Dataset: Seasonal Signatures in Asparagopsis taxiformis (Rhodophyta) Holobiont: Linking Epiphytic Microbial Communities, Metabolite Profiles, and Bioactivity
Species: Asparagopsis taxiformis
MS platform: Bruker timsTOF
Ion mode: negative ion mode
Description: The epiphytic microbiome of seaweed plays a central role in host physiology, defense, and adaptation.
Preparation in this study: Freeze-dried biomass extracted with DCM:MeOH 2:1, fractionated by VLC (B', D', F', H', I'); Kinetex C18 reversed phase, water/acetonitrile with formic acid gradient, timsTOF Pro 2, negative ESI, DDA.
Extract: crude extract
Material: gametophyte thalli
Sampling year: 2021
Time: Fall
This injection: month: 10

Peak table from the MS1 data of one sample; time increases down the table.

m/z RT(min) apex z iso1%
270.9425 0.21 1.3e3 - -
235.9056 0.26 1.2e3 - -
143.9155 0.31 1.7e3 - -
223.9052 0.48 3.7e3 - -
132.0304 0.48 3.4e3 - -
347.0052 0.48 3.4e3 - -
176.8976 0.48 3.3e3 - -
344.8327 0.51 3.5e3 - -
236.9342 0.51 3.5e3 - -
342.8938 0.51 3.4e3 - -
468.9368 0.51 3.4e3 - -
178.8931 0.51 3.1e3 - -
518.9943 0.51 3.1e3 - -
166.0179 0.51 3.0e3 - -
450.9260 0.51 2.9e3 - -
346.0135 0.51 2.6e3 - -
175.0265 0.51 2.4e3 - -
148.9043 0.51 2.2e3 - -
499.0012 0.53 3.9e3 - -
520.9934 0.53 3.4e3 - -
497.0022 0.53 3.2e3 - -
230.8312 0.53 3.1e3 - -
475.0438 0.53 2.2e3 - -
178.9198 0.56 4.0e3 - -
338.8992 0.56 3.6e3 - -
204.0003 0.56 3.5e3 - -
393.0418 0.56 3.5e3 - -
559.0971 0.56 3.4e3 - -
507.0432 0.56 3.3e3 - -
200.8233 0.56 3.1e3 - -
224.8242 0.56 2.8e3 - -
487.0470 0.59 2.5e3 - -
117.0045 0.63 3.9e3 - -
287.0112 0.63 3.8e3 - -
202.9876 0.63 3.8e3 - -
284.9952 0.63 3.6e3 - -
173.0132 0.63 3.0e3 - -
501.0258 0.63 2.6e3 - -
344.9990 0.63 2.2e3 - -
220.9962 0.63 2.1e3 - -
132.9827 0.66 2.5e3 - -
374.9928 0.66 1.4e3 - -
354.8765 0.68 3.6e3 - -
400.8232 0.68 3.6e3 - -
356.8733 0.68 3.6e3 - -
144.0216 0.68 1.5e3 - -
444.7734 0.71 4.0e3 1 42
398.8256 0.71 2.5e3 - -
402.8204 0.71 2.4e3 - -
358.8703 0.71 2.0e3 - -
142.9487 0.73 2.7e3 - -
404.7805 0.73 1.7e3 - -
215.8494 0.76 2.6e3 - -
346.9275 0.76 2.2e3 - -
406.7786 0.76 1.8e3 - -
104.9751 0.76 1.5e3 - -
173.9440 0.79 2.3e3 - -
124.9379 0.85 1.3e3 - -
439.6474 0.92 4.0e3 - -
194.9421 0.92 1.3e3 - -
254.8177 0.94 3.6e3 - -
435.6521 0.94 1.9e3 - -
442.6427 0.96 3.3e3 - -
718.3148 0.96 1.4e3 - -
563.5536 1.04 3.2e3 - -
255.2332 1.22 1.6e3 - -
170.8853 1.22 1.5e3 - -
132.9828 1.29 1.2e3 - -
130.8904 1.34 1.2e3 - -
124.9380 1.41 2.8e3 - -
178.9251 1.48 1.3e3 - -
531.6291 1.52 1.8e3 - -
164.9088 1.53 1.8e3 - -
448.6451 1.55 3.8e3 - -
161.9181 1.64 1.6e3 - -
159.9210 1.66 1.6e3 - -
159.0149 1.68 1.7e3 - -
218.8310 1.68 1.3e3 - -
404.7243 1.73 1.4e3 - -
426.6934 1.81 2.0e3 - -
218.8310 2.03 1.3e3 - -
227.8306 2.07 2.3e3 - -
202.8673 2.21 3.0e3 - -
446.6403 2.23 3.4e3 - -
166.8976 2.32 2.7e3 - -
206.8621 2.35 2.2e3 - -
244.9319 2.37 3.5e3 - -
184.9236 2.40 1.6e3 - -
398.6544 2.75 1.4e3 - -
214.8349 2.99 1.2e3 - -
180.8271 3.00 3.4e3 - -
218.8310 3.00 1.7e3 - -
264.9252 3.00 1.3e3 - -
248.7558 3.02 2.5e3 - -
148.9462 3.14 3.9e3 - -
254.7496 3.14 2.2e3 - -
158.8451 3.18 2.6e3 - -
354.7198 3.18 1.4e3 - -
330.7209 3.21 2.8e3 - -
162.8410 3.24 2.5e3 - -
324.7273 3.26 1.4e3 - -
400.8682 3.26 1.1e3 - -
248.8147 3.43 2.8e3 - -
250.8126 3.43 1.9e3 - -
356.7181 3.49 1.5e3 - -
398.6546 3.49 1.4e3 - -
255.2333 3.52 2.0e3 - -
246.8172 3.52 1.7e3 - -
194.9055 3.59 1.4e3 - -
196.8729 3.64 3.8e3 - -
356.7185 3.64 1.1e3 - -
138.9362 3.67 1.2e3 - -
434.8438 3.69 1.2e3 - -
228.8134 3.74 1.3e3 - -
138.8754 3.76 1.4e3 - -
276.7992 3.85 1.4e3 - -
116.9507 3.90 1.2e3 - -
246.9299 3.91 1.8e3 - -
274.8208 3.97 1.9e3 - -
309.8238 3.98 1.3e3 - -
372.8231 4.00 3.6e3 - -
500.8154 4.00 1.3e3 - -
194.9062 4.02 1.3e3 - -
138.8753 4.05 1.4e3 - -
394.8511 4.12 3.1e3 - -
288.8875 4.12 2.4e3 - -
276.8100 4.15 1.4e3 - -
434.8438 4.17 1.6e3 - -
204.9712 4.19 1.2e3 - -
138.9363 4.21 1.3e3 - -
328.8798 4.26 3.2e3 - -
517.8608 4.26 1.8e3 - -
420.1872 4.29 3.2e3 - -
440.8609 4.29 1.5e3 - -
156.9433 4.31 2.2e3 - -
360.7367 4.36 3.0e3 - -
356.7410 4.36 1.2e3 - -
500.8154 4.39 1.1e3 - -
194.9059 4.41 1.2e3 - -
358.7389 4.45 3.1e3 - -
138.8754 4.49 1.3e3 - -
118.9115 4.49 1.1e3 - -
306.8977 4.50 1.4e3 - -
184.8230 4.52 3.6e3 - -
142.0511 4.52 1.9e3 - -
510.5870 4.52 1.3e3 - -
118.8906 4.54 3.0e3 - -
288.7684 4.54 1.7e3 - -
286.8118 4.56 3.7e3 - -
144.0457 4.61 3.8e3 - -
440.6629 4.61 1.6e3 - -
438.6646 4.61 1.4e3 - -
312.8230 4.61 1.1e3 - -
284.8148 4.65 3.9e3 - -
440.8609 4.65 1.6e3 - -
304.9322 4.66 2.6e3 - -
500.8151 4.68 1.2e3 - -
144.9649 4.70 1.6e3 - -
288.8089 4.70 1.5e3 - -
136.8775 4.70 1.3e3 - -
194.9063 4.72 1.1e3 - -
424.6680 4.75 2.2e3 - -
278.8304 4.77 1.6e3 - -
442.6615 4.77 1.3e3 - -
530.6769 4.78 3.4e3 - -
280.8281 4.78 3.3e3 - -
526.6808 4.78 3.1e3 - -
242.1763 4.80 3.5e3 - -
458.7886 4.82 1.5e3 - -
120.9095 4.82 1.1e3 - -
460.7863 4.84 1.5e3 - -
504.7361 4.85 1.8e3 - -
502.7383 4.92 1.5e3 - -
548.6860 4.92 1.5e3 - -
452.6298 4.94 2.7e3 - -
454.6283 4.94 2.5e3 - -
450.6314 4.94 2.0e3 - -
244.9065 4.98 1.2e3 - -
310.8779 4.98 1.2e3 - -
253.0938 5.05 1.2e3 - -
402.8336 5.07 2.6e3 - -
154.1237 5.07 1.9e3 - -
374.8356 5.09 2.1e3 - -
182.9887 5.09 1.4e3 - -
462.6322 5.11 2.6e3 - -
190.0511 5.13 2.8e3 - -
138.8753 5.13 1.8e3 - -
299.0444 5.15 1.7e3 - -
140.9382 5.17 3.9e3 - -
209.0852 5.17 3.3e3 - -
124.9246 5.17 2.0e3 - -
248.7558 5.19 3.2e3 - -
418.7188 5.19 3.1e3 - -
254.7497 5.19 2.6e3 - -
126.9220 5.19 1.9e3 - -
158.9493 5.21 3.3e3 - -
222.8709 5.21 1.6e3 - -
346.7382 5.21 1.4e3 - -
608.5877 5.23 1.9e3 - -
241.0754 5.24 1.9e3 - -
